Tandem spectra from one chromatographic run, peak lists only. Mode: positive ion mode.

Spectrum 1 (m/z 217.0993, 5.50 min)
mz | I
--- | ---
217.1007 | 100
207.0520 | 14
185.0448 | 13
190.9201 | 11
111.0808 | 10
140.9985 | 9
199.0969 | 6
118.0787 | 2

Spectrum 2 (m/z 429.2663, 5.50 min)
mz | I
--- | ---
429.2705 | 100
139.0475 | 39
241.0875 | 29
295.2064 | 28
420.7693 | 27
210.1017 | 24
394.1169 | 23
161.1199 | 21
173.0522 | 21
360.1718 | 20
180.0921 | 20
257.1294 | 20
349.8831 | 20
353.8721 | 19
340.8995 | 18
337.1724 | 18
394.0049 | 17
427.3553 | 17
276.1158 | 17
145.1192 | 17
391.2284 | 16
307.1566 | 15

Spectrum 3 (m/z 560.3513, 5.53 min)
mz | I
--- | ---
117.0893 | 100
147.1011 | 83
103.0752 | 47
133.0868 | 31
89.0601 | 24
177.1094 | 23
131.1050 | 21
263.1929 | 21
239.1452 | 19
191.1322 | 16
288.9614 | 15
349.9083 | 14
558.3220 | 13
145.0802 | 13
557.6498 | 13
361.1478 | 12
237.1739 | 12
361.2065 | 12
431.2723 | 12
300.8789 | 12
448.0012 | 12
277.1618 | 11

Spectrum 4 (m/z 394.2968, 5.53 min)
mz | I
--- | ---
156.0757 | 100
110.0697 | 83
121.0871 | 60
275.3458 | 59
328.8783 | 55
392.2441 | 50
232.0238 | 42
351.1495 | 42
173.1170 | 38
351.1260 | 35
161.0723 | 32
335.1063 | 31
375.1781 | 31
115.0833 | 31
335.1514 | 27
177.1303 | 26
376.2918 | 25
266.1147 | 25
157.0727 | 24
392.2895 | 24
352.1444 | 23
131.0818 | 23

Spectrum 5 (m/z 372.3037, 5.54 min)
mz | I
--- | ---
87.0374 | 100
253.8332 | 86
85.0269 | 71
357.0698 | 71
369.1594 | 69
292.9071 | 67
322.1766 | 67
85.0386 | 66
163.1469 | 63
260.9122 | 58
351.1465 | 58
349.2471 | 57
266.0521 | 54
215.0577 | 51
352.2253 | 48
334.0420 | 45
352.1550 | 45
86.0303 | 43
189.1177 | 43
326.1834 | 43
355.1946 | 41
202.0347 | 41

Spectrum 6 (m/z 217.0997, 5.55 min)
mz | I
--- | ---
217.1013 | 100
203.1152 | 16
154.1004 | 15
197.0948 | 13
192.9815 | 12
199.1111 | 11
176.0241 | 5

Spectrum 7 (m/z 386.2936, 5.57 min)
mz | I
--- | ---
369.2743 | 100
159.0778 | 28
370.2781 | 19
325.2951 | 9
211.2044 | 7
384.3181 | 7
384.3014 | 6
371.2747 | 6
159.1086 | 5
123.1180 | 5
370.8781 | 5
176.1040 | 5
233.1884 | 5
103.0922 | 4
274.9539 | 4
212.2098 | 4
299.0047 | 4
359.8690 | 4
369.1139 | 4
225.8872 | 4
316.8519 | 4
311.1773 | 4

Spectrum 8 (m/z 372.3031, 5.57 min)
mz | I
--- | ---
351.1497 | 100
85.0295 | 51
324.8546 | 48
173.9331 | 43
327.8853 | 37
355.1476 | 35
181.0360 | 33
347.9266 | 32
144.1046 | 30
353.1771 | 29
243.1450 | 28
129.0574 | 27
268.0556 | 27
163.0808 | 26
336.2901 | 25
361.8723 | 24
335.1488 | 24
369.1543 | 23
292.9117 | 22
336.1414 | 22
325.1999 | 20
354.2752 | 20

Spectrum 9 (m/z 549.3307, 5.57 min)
mz | I
--- | ---
549.3381 | 100
546.3428 | 28
117.0901 | 23
103.0750 | 23
547.3391 | 17
546.8447 | 16
147.0986 | 15
175.1302 | 10
508.9744 | 9
463.5304 | 9
264.8527 | 8
374.3531 | 8
173.0469 | 8
239.0893 | 8
158.0921 | 8
379.7444 | 8
435.2559 | 7
133.0847 | 7
134.0863 | 7
342.2279 | 7
355.2055 | 7
351.1875 | 7

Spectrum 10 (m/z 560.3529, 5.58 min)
mz | I
--- | ---
147.1030 | 100
558.8131 | 84
177.1097 | 52
103.0746 | 41
318.1719 | 39
461.7174 | 38
453.0463 | 37
162.1250 | 34
282.8526 | 34
558.3066 | 33
323.2191 | 33
219.0772 | 32
275.1605 | 30
329.1954 | 27
129.0896 | 27
343.2229 | 27
558.3521 | 27
288.9310 | 26
519.5044 | 26
307.1480 | 26
539.9874 | 26
236.1280 | 25

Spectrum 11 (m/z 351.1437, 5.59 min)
mz | I
--- | ---
351.1488 | 100
333.1400 | 34
349.1817 | 16
287.1903 | 15
269.1777 | 8
315.1203 | 8
195.0233 | 7
339.8944 | 7
349.2201 | 7
257.1483 | 6
338.3921 | 6
226.0706 | 6
193.0814 | 6
285.1930 | 6
171.1337 | 5
189.9591 | 5
329.8856 | 5
209.2226 | 5
211.0942 | 4
157.0803 | 4
331.2171 | 4
123.1202 | 4

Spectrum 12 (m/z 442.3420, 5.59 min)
mz | I
--- | ---
285.2458 | 100
214.1415 | 92
238.8564 | 49
255.8711 | 48
426.9438 | 43
199.1243 | 41
177.1380 | 37
337.2042 | 36
95.0815 | 33
382.6747 | 33
232.1517 | 31
334.0643 | 31
424.3577 | 31
427.3528 | 30
286.2462 | 30
414.8463 | 30
272.1439 | 28
112.1107 | 27
400.7003 | 27
252.8615 | 21
434.1833 | 14
358.0834 | 11

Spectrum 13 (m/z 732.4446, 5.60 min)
mz | I
--- | ---
732.4542 | 100
729.9845 | 15
730.4713 | 9
360.2114 | 7
383.8148 | 7
667.3525 | 6
147.1034 | 6
729.4226 | 6
191.1269 | 6
695.9192 | 6
118.0903 | 6
249.2153 | 6
79.8949 | 6
430.7510 | 6
103.0740 | 5
390.8461 | 5
432.2964 | 5
177.1120 | 5
555.0689 | 5
700.1199 | 5
730.4419 | 5
384.2952 | 5

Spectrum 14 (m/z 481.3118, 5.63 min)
mz | I
--- | ---
117.0925 | 100
89.0570 | 71
191.1287 | 49
479.2810 | 49
199.1705 | 48
133.0851 | 43
224.1512 | 41
197.1381 | 38
320.1786 | 38
147.1012 | 37
283.1926 | 34
148.1133 | 33
413.3375 | 33
103.0761 | 32
137.0563 | 32
312.2010 | 28
439.0083 | 28
321.8858 | 27
416.9258 | 27
478.3718 | 27
161.1693 | 27
184.0632 | 27

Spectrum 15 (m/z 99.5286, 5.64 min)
mz | I
--- | ---
97.0260 | 100
88.0220 | 48
74.9970 | 4

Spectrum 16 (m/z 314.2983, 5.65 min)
mz | I
--- | ---
296.2941 | 100
145.0666 | 16
121.0978 | 13
296.1404 | 12
297.2992 | 12
179.0642 | 11
157.0825 | 11
187.1061 | 10
184.0978 | 10
257.1096 | 10
271.9283 | 10
294.1719 | 9
263.0831 | 9
278.2837 | 9
273.0905 | 8
295.1897 | 8
270.9825 | 7
268.8734 | 5
277.0914 | 4

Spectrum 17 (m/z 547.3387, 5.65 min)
mz | I
--- | ---
547.3466 | 100
526.9819 | 22
145.1214 | 15
416.1106 | 15
174.0733 | 15
190.1145 | 14
254.1787 | 13
368.0366 | 12
137.0949 | 11
457.8497 | 10
295.9019 | 10
359.1818 | 10
370.8832 | 10
340.9023 | 10
297.1721 | 9
308.8354 | 9
303.1839 | 9
509.2858 | 9
334.9843 | 9
445.9611 | 9
545.3771 | 8
153.1252 | 8

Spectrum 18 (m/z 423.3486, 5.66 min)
mz | I
--- | ---
320.2945 | 100
321.2974 | 32
320.3357 | 12
321.3343 | 10
351.1705 | 9
421.2552 | 8
133.0839 | 8
249.0774 | 7
234.9988 | 7
405.0526 | 7
122.0260 | 7
414.3651 | 6
359.8569 | 6
420.9089 | 6
335.1323 | 5
386.8942 | 5
322.3003 | 5
404.8658 | 5
387.2403 | 5
330.8317 | 4
131.0272 | 4
194.1095 | 4

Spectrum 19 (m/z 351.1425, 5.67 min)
mz | I
--- | ---
351.1459 | 100
333.1463 | 35
137.1004 | 22
335.1334 | 18
115.0740 | 17
255.0703 | 17
315.1285 | 15
327.8722 | 15
330.9163 | 14
344.9429 | 14
303.9345 | 14
334.1525 | 13
219.0416 | 13
300.3638 | 12
293.8677 | 11
335.0008 | 11
349.1794 | 11
297.1692 | 11
231.2205 | 10
272.8854 | 9
348.0226 | 8
349.2294 | 8

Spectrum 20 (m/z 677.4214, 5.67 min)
mz | I
--- | ---
117.0891 | 100
147.1005 | 65
161.1182 | 64
268.1576 | 54
89.0637 | 48
267.1770 | 48
177.1095 | 48
103.0716 | 46
373.2695 | 44
333.1999 | 41
652.2191 | 40
537.3022 | 39
133.0842 | 36
541.7738 | 36
674.9213 | 35
175.1068 | 34
271.1489 | 34
363.0518 | 33
387.2243 | 33
287.1378 | 32
659.0117 | 32
263.1800 | 31

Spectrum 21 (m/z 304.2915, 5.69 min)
mz | I
--- | ---
304.2954 | 100
212.2358 | 13
91.0528 | 13
169.0203 | 6
266.8839 | 4
194.9073 | 4
266.1723 | 4
172.9377 | 4
96.9400 | 3
209.0460 | 3
171.1355 | 3
291.0355 | 3
285.2800 | 3
212.2641 | 2
195.1733 | 2
211.0627 | 2
213.2392 | 2

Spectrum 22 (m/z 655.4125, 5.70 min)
mz | I
--- | ---
117.0907 | 100
103.0778 | 84
147.1027 | 67
131.1064 | 62
653.3843 | 30
277.1788 | 28
567.4005 | 28
578.7607 | 28
301.1617 | 26
489.7803 | 26
592.0699 | 26
631.3961 | 26
225.0099 | 25
478.9602 | 25
295.2300 | 24
521.3367 | 24
90.0663 | 24
281.1939 | 21
473.1854 | 21
325.2556 | 21
374.0379 | 20
389.2928 | 20

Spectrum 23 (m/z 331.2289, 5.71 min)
mz | I
--- | ---
271.2024 | 100
278.1026 | 15
311.9373 | 13
329.2646 | 13
315.1245 | 13
149.0536 | 13
315.1795 | 12
191.1042 | 11
248.9914 | 11
108.0825 | 10
111.0758 | 10
272.2021 | 10
312.8970 | 10
258.8710 | 9
109.1009 | 8
311.1904 | 8
313.2571 | 7
194.9056 | 7
221.2217 | 7
308.9312 | 6
253.1518 | 4
315.2313 | 4

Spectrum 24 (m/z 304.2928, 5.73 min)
mz | I
--- | ---
213.0947 | 100
212.2380 | 92
92.0820 | 78
205.8755 | 74
251.9117 | 72
245.0810 | 56
250.9683 | 52
213.2453 | 50
261.1022 | 38
302.2433 | 37
194.8672 | 27
194.7851 | 22
240.9276 | 20
254.0164 | 15
264.0677 | 14
194.9073 | 10

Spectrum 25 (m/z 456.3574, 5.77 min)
mz | I
--- | ---
352.3185 | 100
432.2329 | 32
95.0835 | 29
417.2332 | 29
99.0820 | 27
436.8340 | 24
187.9374 | 24
141.0538 | 23
424.8748 | 23
304.8352 | 20
284.8573 | 20
303.2311 | 18
313.8819 | 18
234.1497 | 18
379.8345 | 18
447.4433 | 18
327.1939 | 17
388.7278 | 17
424.3190 | 17
113.1176 | 16
364.1985 | 16
385.8499 | 15

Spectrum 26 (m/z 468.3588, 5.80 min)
mz | I
--- | ---
214.1525 | 100
318.8248 | 99
232.1523 | 95
444.1681 | 95
311.2567 | 94
267.1118 | 89
243.0875 | 88
163.1495 | 87
131.0252 | 86
95.0885 | 84
140.1062 | 81
293.9186 | 81
214.1371 | 79
283.1460 | 79
267.1839 | 77
89.0583 | 75
183.1641 | 74
405.2521 | 74
430.3363 | 74
251.1210 | 73
466.3611 | 72
232.9322 | 71

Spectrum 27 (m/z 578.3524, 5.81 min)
mz | I
--- | ---
578.3563 | 100
133.0874 | 45
235.1537 | 40
205.1535 | 39
458.8456 | 39
166.0849 | 37
388.2237 | 37
147.1011 | 36
551.2916 | 36
227.1878 | 35
400.3463 | 35
513.9478 | 35
559.3652 | 33
254.0958 | 32
413.9661 | 31
351.1986 | 31
576.3755 | 31
576.4839 | 29
430.7929 | 28
411.0634 | 28
540.1670 | 28
245.1520 | 28

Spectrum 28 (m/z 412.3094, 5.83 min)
mz | I
--- | ---
395.2895 | 100
159.0744 | 27
396.2857 | 21
412.3121 | 16
160.0818 | 13
410.8033 | 10
113.0696 | 9
397.2948 | 9
358.8607 | 9
170.0795 | 8
396.3193 | 8
405.1533 | 7
135.1150 | 7
159.0971 | 7
395.1893 | 7
381.8417 | 7
176.1001 | 6
323.8305 | 6
367.2906 | 6
209.0522 | 6
340.1530 | 6
238.2253 | 6

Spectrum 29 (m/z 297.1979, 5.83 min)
mz | I
--- | ---
297.2015 | 100
203.0590 | 28
294.1023 | 28
281.0694 | 23
246.1547 | 20
276.0435 | 19
123.1191 | 19
295.1483 | 17
279.2386 | 15
280.9056 | 15
278.9077 | 9
295.2173 | 9
228.9184 | 5

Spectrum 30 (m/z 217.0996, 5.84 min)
mz | I
--- | ---
194.7256 | 100
204.6168 | 86
201.0775 | 49
195.6330 | 12

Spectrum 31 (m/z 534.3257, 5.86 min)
mz | I
--- | ---
534.3315 | 100
117.0909 | 29
399.3651 | 27
428.8383 | 26
291.2106 | 23
263.2331 | 22
339.8889 | 22
499.3401 | 22
504.7984 | 22
439.8099 | 20
531.8542 | 20
145.1243 | 18
347.2031 | 18
352.9355 | 18
432.8095 | 17
316.3561 | 17
175.1262 | 16
438.4385 | 16
501.0029 | 16
359.1904 | 16
367.1685 | 16
381.1877 | 16

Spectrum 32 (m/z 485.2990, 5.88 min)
mz | I
--- | ---
117.0902 | 100
131.0815 | 100
386.8377 | 87
147.0955 | 85
434.1271 | 85
173.1155 | 81
193.0839 | 79
446.2963 | 76
289.7982 | 69
303.1824 | 66
351.8548 | 64
447.8550 | 60
192.1244 | 59
392.3889 | 59
265.1545 | 58
390.3490 | 58
231.1185 | 57
262.2245 | 57
392.8421 | 55
483.3987 | 54
209.0116 | 53
253.1623 | 53

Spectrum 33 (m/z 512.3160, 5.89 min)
mz | I
--- | ---
507.4941 | 100
492.9570 | 31
167.1196 | 30
219.1542 | 30
209.0558 | 29
475.8173 | 29
134.0678 | 27
347.8873 | 26
214.1892 | 26
314.2134 | 26
233.1854 | 25
477.7909 | 25
190.0437 | 24
137.0934 | 24
473.9106 | 24
183.0826 | 23
464.0099 | 23
103.0753 | 23
189.1517 | 21
347.3831 | 21
382.8552 | 21
401.1596 | 21

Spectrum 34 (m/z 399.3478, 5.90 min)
mz | I
--- | ---
296.3001 | 100
397.8372 | 29
299.8982 | 28
298.3206 | 27
383.2332 | 23
310.9162 | 22
297.3020 | 21
355.1887 | 21
292.8949 | 21
243.2105 | 21
382.3412 | 19
308.9151 | 18
353.1970 | 16
154.8880 | 15
203.0375 | 14
339.2176 | 13
364.2729 | 7
365.0030 | 5

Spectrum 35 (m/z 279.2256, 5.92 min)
mz | I
--- | ---
279.2295 | 100
95.0846 | 73
137.1300 | 29
131.0841 | 22
121.0985 | 16
149.1344 | 15
193.9476 | 15
209.1525 | 14
109.0998 | 12
191.0955 | 12
261.2175 | 11
191.1443 | 11
136.1365 | 10
211.9610 | 10
96.0912 | 10
137.1708 | 10
181.1387 | 10
218.1080 | 10
163.1507 | 9
277.2292 | 9
185.9041 | 9
268.8781 | 9

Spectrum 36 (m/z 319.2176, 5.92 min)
mz | I
--- | ---
196.9081 | 100
301.2066 | 52
255.8746 | 43
317.1864 | 38
206.9065 | 38
123.0392 | 30
205.9230 | 30
266.9561 | 26
309.1802 | 26
230.9323 | 25
300.1858 | 23
255.1628 | 22
286.0530 | 21
222.8892 | 21
267.9460 | 18
287.7697 | 6

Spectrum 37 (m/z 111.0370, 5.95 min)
mz | I
--- | ---
99.5316 | 100
98.5136 | 46
107.5170 | 40
108.5340 | 37
87.0044 | 29
79.0156 | 15
100.6622 | 15
101.2839 | 9

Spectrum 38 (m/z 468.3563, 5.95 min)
mz | I
--- | ---
466.8163 | 100
310.9077 | 93
450.3462 | 93
112.1091 | 92
214.1449 | 89
331.8902 | 88
334.8910 | 88
432.6673 | 88
177.1094 | 86
113.1110 | 85
466.3238 | 82
232.1529 | 80
161.1174 | 75
359.8699 | 74
465.2820 | 73
227.2014 | 72
122.1020 | 67
311.2722 | 63
395.8137 | 63
180.0199 | 62
370.3297 | 58
445.1412 | 57

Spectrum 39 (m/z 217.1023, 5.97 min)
mz | I
--- | ---
217.1027 | 100
174.9700 | 8
117.0709 | 7
157.9596 | 5
186.9647 | 5
213.0869 | 5
177.8601 | 2

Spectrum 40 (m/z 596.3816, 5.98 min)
mz | I
--- | ---
89.0571 | 100
133.0859 | 76
102.0608 | 62
309.2720 | 60
147.1023 | 59
177.1109 | 59
104.0781 | 58
236.1555 | 56
285.1720 | 53
527.7542 | 50
542.5704 | 50
368.2642 | 49
118.0977 | 48
415.2982 | 47
237.1700 | 45
417.2374 | 45
330.4034 | 44
522.7855 | 44
158.0930 | 43
327.1498 | 43
295.0377 | 42
392.2439 | 42

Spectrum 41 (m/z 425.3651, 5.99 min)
mz | I
--- | ---
322.3088 | 100
323.3100 | 24

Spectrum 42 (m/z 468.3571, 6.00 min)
mz | I
--- | ---
182.9549 | 100
337.8746 | 75
449.8112 | 75
95.0830 | 70
466.3500 | 70
199.0946 | 70
413.5013 | 70
420.9941 | 70
453.1355 | 59
311.2502 | 58
194.8882 | 56
326.9179 | 54
404.8295 | 54
465.7899 | 54
466.3196 | 53
249.9351 | 52
304.8675 | 52
448.2714 | 51
191.1220 | 50
449.4695 | 50
166.0436 | 46
386.8954 | 46

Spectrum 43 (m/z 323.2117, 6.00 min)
mz | I
--- | ---
263.2392 | 100
321.2351 | 98
261.0650 | 84
85.0651 | 75
180.9655 | 66
213.9359 | 65
131.0837 | 63
293.8968 | 61
140.0705 | 54
282.1879 | 54
301.9143 | 54
272.8851 | 44
158.0960 | 37
184.0462 | 34
190.0966 | 27
195.9216 | 21

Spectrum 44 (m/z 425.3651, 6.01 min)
mz | I
--- | ---
322.3089 | 100
323.3120 | 23

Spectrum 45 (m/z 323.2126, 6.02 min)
mz | I
--- | ---
255.8723 | 100
179.0514 | 94
99.1169 | 85
230.1972 | 81
259.8680 | 69
305.2447 | 58
295.0981 | 54
263.0758 | 52
321.1981 | 50
163.0703 | 45
185.1140 | 31
321.2325 | 18
161.9160 | 15

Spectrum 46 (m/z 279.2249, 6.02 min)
mz | I
--- | ---
109.1040 | 100
95.0876 | 60
179.1440 | 46
107.0987 | 36
149.0957 | 32
207.0568 | 32
173.0487 | 31
245.2221 | 28
201.1598 | 26
125.0934 | 21
243.2077 | 20
242.9069 | 18
153.0860 | 18
81.0680 | 11
174.1012 | 10
244.2112 | 9
151.1609 | 8
259.2008 | 4

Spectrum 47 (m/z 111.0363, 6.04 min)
mz | I
--- | ---
97.0253 | 100
88.0229 | 78
100.0330 | 74
79.0158 | 63

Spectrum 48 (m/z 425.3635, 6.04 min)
mz | I
--- | ---
322.3098 | 100
425.3677 | 41
323.3123 | 21
423.2709 | 12
399.1689 | 6
102.0645 | 5
320.8748 | 5
381.1653 | 5
406.9866 | 4
417.2306 | 4
277.2074 | 4
303.2928 | 3
158.1180 | 3
320.1640 | 3

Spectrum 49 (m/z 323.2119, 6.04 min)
mz | I
--- | ---
323.2163 | 100
321.2431 | 39
251.0799 | 23
263.2291 | 21
255.0876 | 15
280.2957 | 13
225.0452 | 12
107.0865 | 12
219.2060 | 11
233.9314 | 10
317.1292 | 9
270.8511 | 7
304.1358 | 5

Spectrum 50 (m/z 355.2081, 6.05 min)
mz | I
--- | ---
107.0698 | 100
125.0778 | 29
273.0293 | 26
337.2417 | 21
213.2202 | 20
220.2121 | 20
330.2004 | 18
319.1906 | 18
325.3618 | 17
212.9173 | 15
332.2399 | 14
296.2963 | 14
291.8983 | 13
326.1651 | 12
338.8938 | 12
310.9040 | 12
329.2118 | 10
321.1715 | 10
339.1632 | 10
355.2106 | 10
280.2560 | 9
198.9559 | 8

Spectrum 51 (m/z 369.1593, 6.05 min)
mz | I
--- | ---
369.1635 | 100
327.1610 | 39
367.2439 | 25
306.9915 | 17
142.9384 | 15
211.9597 | 15
367.3730 | 11
291.9350 | 11
328.1778 | 11
364.1888 | 11
119.0341 | 10
311.2277 | 10
345.1668 | 10
354.1640 | 9
218.0296 | 9
136.0371 | 9
312.2294 | 9
367.1227 | 9
219.0554 | 8
183.0315 | 8
293.1611 | 7
351.2180 | 7

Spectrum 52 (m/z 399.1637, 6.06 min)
mz | I
--- | ---
381.1603 | 100
301.1993 | 81
382.1683 | 22
243.1628 | 21
337.2163 | 21
261.1779 | 16
259.1540 | 15
283.1935 | 12
363.1527 | 11
243.1114 | 9
225.1341 | 9
319.2096 | 8
384.1562 | 8
397.2653 | 8
381.2459 | 7
325.9656 | 7
262.1740 | 7
271.1507 | 7
375.8638 | 7
233.1158 | 7
383.1829 | 7
105.0687 | 6

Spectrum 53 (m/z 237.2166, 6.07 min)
mz | I
--- | ---
237.2182 | 100
109.0988 | 19
219.2136 | 18
221.0600 | 10

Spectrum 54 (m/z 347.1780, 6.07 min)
mz | I
--- | ---
267.2311 | 100
257.8296 | 37
293.1876 | 25
301.1642 | 21
257.1085 | 20
279.0725 | 20
331.2979 | 20
282.1975 | 16
311.1973 | 16
329.1949 | 15
331.9227 | 14
268.2286 | 14
175.0405 | 13
253.0132 | 5

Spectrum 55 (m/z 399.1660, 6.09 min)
mz | I
--- | ---
399.1697 | 100
381.1608 | 91
243.1601 | 26
301.2013 | 21
363.1545 | 20
319.2177 | 17
383.1497 | 16
297.6778 | 9
297.7734 | 8
317.1960 | 8
363.2848 | 8
382.1631 | 8
299.8929 | 8
85.0327 | 8
266.8458 | 7
277.1722 | 7
381.8707 | 7
284.2011 | 7
262.1906 | 7
259.1599 | 7
355.2092 | 6
359.2425 | 6

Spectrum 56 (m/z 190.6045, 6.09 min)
mz | I
--- | ---
149.0098 | 100
167.0181 | 67
108.0886 | 59
172.0847 | 55
87.0780 | 54
188.1011 | 54
94.0152 | 49
153.1258 | 47
121.0914 | 44
130.9962 | 38
185.0289 | 31
167.0509 | 25
182.0574 | 12

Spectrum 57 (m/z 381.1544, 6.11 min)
mz | I
--- | ---
381.1589 | 100
301.2083 | 37
319.2180 | 31
261.1715 | 24
253.8888 | 22
259.1572 | 21
85.1030 | 21
332.1763 | 20
372.2112 | 19
370.8886 | 18
190.9559 | 17
284.2025 | 16
339.1780 | 16
322.3101 | 15
304.9246 | 14
336.2192 | 14
362.9316 | 13
276.8900 | 12
279.1888 | 12
361.8763 | 12
334.8602 | 12
314.2134 | 11

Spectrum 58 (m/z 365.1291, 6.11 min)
mz | I
--- | ---
355.9281 | 100
327.2545 | 91
282.8511 | 82
356.2119 | 80
164.9945 | 73
195.2126 | 67
330.2432 | 64
322.9008 | 59
268.2260 | 55
323.0398 | 52
363.2143 | 51
345.2466 | 50
208.1747 | 17
308.8909 | 13

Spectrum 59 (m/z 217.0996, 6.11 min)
mz | I
--- | ---
177.0846 | 100
197.9161 | 77
187.9988 | 72
215.0254 | 51
213.1174 | 19

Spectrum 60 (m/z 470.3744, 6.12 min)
mz | I
--- | ---
177.1091 | 100
272.8908 | 80
263.1076 | 78
232.1273 | 76
390.8101 | 75
344.8637 | 71
95.0841 | 71
323.1862 | 71
311.1818 | 70
213.1021 | 66
228.2252 | 64
308.1941 | 61
380.2933 | 58
422.3585 | 58
457.7758 | 56
333.1821 | 47
313.2687 | 46
391.2936 | 46
361.2002 | 44
468.2000 | 44
355.2241 | 43
453.3228 | 43

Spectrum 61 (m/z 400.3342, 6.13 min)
mz | I
--- | ---
319.2837 | 100
299.1665 | 68
319.2191 | 30
261.1735 | 28
301.1995 | 27
151.0944 | 26
319.3370 | 23
320.2925 | 23
381.1595 | 22
383.2721 | 22
237.1496 | 22
273.8973 | 20
301.1719 | 20
227.2062 | 19
101.1018 | 18
252.9126 | 17
259.1539 | 17
398.2400 | 17
362.8378 | 16
281.1905 | 16
152.1048 | 15
85.0361 | 15

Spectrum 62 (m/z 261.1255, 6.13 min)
mz | I
--- | ---
245.2296 | 100
258.9529 | 95
189.1503 | 87
96.0913 | 85
252.0556 | 58
175.9353 | 54

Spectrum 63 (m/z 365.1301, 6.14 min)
mz | I
--- | ---
182.2303 | 100
322.3162 | 90
249.0970 | 76
141.0164 | 75
231.0373 | 71
269.9113 | 69
127.1420 | 60
341.1621 | 54
321.0286 | 53
363.4062 | 51
320.6999 | 41
300.8993 | 38
305.2415 | 37
349.2765 | 37

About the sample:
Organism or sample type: Homo sapiens
MS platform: maXis
Preparation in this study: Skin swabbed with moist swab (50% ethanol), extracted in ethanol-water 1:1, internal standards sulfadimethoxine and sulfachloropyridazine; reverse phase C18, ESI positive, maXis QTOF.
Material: facial skin swab
Extract: ethanol-water 1:1
Clinical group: healthy
Method: C18 reverse phase, ESI positive, maXis
Title: Shiseido skin samples
